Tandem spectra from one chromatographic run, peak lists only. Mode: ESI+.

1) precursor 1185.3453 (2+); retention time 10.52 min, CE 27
86.0959, 7 / 146.9808, 12 / 184.0720, 100 / 185.0756, 6 / 599.4985, 3 / 621.4810, 26 /
622.4843, 15 / 745.4727, 20 / 746.4759, 11 / 782.5643, 14 / 783.5676, 10 / 804.5458, 31 /
805.5494, 20 / 806.5530, 3

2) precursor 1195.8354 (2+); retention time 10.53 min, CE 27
86.0960, 13 / 89.3929, 4 / 146.9808, 27 / 173.5043, 4 / 198.0881, 3 / 599.4992, 12 /
600.5016, 4 / 621.4809, 85 / 622.4844, 28 / 745.4726, 67 / 746.4767, 24 / 804.5460, 100 /
805.5492, 38 / 806.5526, 5

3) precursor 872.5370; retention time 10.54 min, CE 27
86.0960, 12 / 146.9808, 33 / 184.0718, 4 / 465.2341, 3 / 599.4987, 19 / 621.4811, 100 /
745.4728, 55 / 804.5461, 55

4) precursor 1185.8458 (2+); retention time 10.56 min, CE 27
86.0960, 9 / 146.9808, 12 / 184.0720, 100 / 185.0757, 9 / 621.4812, 22 / 622.4845, 17 /
623.4876, 5 / 745.4725, 17 / 746.4765, 14 / 747.4789, 5 / 782.5643, 11 / 783.5663, 11 /
784.5693, 5 / 804.5460, 22 / 805.5494, 24 / 806.5521, 9

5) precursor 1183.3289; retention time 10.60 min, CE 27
86.0960, 31 / 146.9808, 77 / 184.0721, 21 / 406.9017, 8 / 573.4850, 9 / 595.4663, 39 /
596.4707, 22 / 599.5002, 22 / 621.4807, 100 / 622.4861, 46 / 623.4883, 10 / 719.4579, 15 /
720.4609, 10 / 745.4717, 29 / 746.4768, 18 / 778.5309, 15 / 804.5462, 28 / 805.5500, 22

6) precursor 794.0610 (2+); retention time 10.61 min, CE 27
86.0959, 6 / 146.9807, 11 / 184.0720, 100 / 185.0754, 4 / 599.4990, 4 / 621.4809, 28 /
622.4842, 10 / 745.4725, 17 / 746.4756, 6 / 782.5641, 9 / 783.5673, 4 / 804.5457, 19 /
805.5491, 9

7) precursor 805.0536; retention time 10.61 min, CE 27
86.0960, 15 / 146.9808, 60 / 465.2346, 5 / 599.4995, 20 / 600.5032, 5 / 621.4813, 100 /
622.4846, 23 / 745.4730, 26 / 746.4764, 7

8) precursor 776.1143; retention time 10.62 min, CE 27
86.0957, 3 / 104.0810, 3 / 124.9985, 3 / 184.0720, 100 / 185.0756, 10 / 334.7452, 3 /
407.3164, 4 / 575.4999, 5 / 576.5049, 3 / 590.5181, 7 / 601.5174, 4

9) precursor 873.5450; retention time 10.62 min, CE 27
86.0959, 11 / 146.9808, 36 / 184.0715, 4 / 575.4977, 4 / 576.5038, 8 / 599.4988, 4 /
600.5030, 16 / 621.4811, 22 / 622.4843, 100 / 745.4684, 8 / 746.4761, 55 / 804.5490, 4 /
805.5493, 62

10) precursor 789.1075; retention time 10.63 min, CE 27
86.0958, 6 / 184.0720, 100 / 185.0754, 14 / 186.0762, 14 / 187.0797, 4 / 575.5007, 7 /
599.5006, 6 / 603.5259, 9

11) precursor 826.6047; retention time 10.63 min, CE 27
184.0720, 100 / 782.5629, 7

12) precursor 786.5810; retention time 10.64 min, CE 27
86.0960, 4 / 184.0721, 100 / 185.0756, 37 / 186.0764, 36 / 187.0798, 9 / 601.5151, 10

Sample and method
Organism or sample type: Helicoverpa armigera
Instrument: Thermo Fusion Tribrid Orbitrap
Medium: artificial diet
Treatment: artificial diet (control)
Method: positive mode
Material: whole larvae
Time: late response (48 h)
Sample: sample source: Late
Study: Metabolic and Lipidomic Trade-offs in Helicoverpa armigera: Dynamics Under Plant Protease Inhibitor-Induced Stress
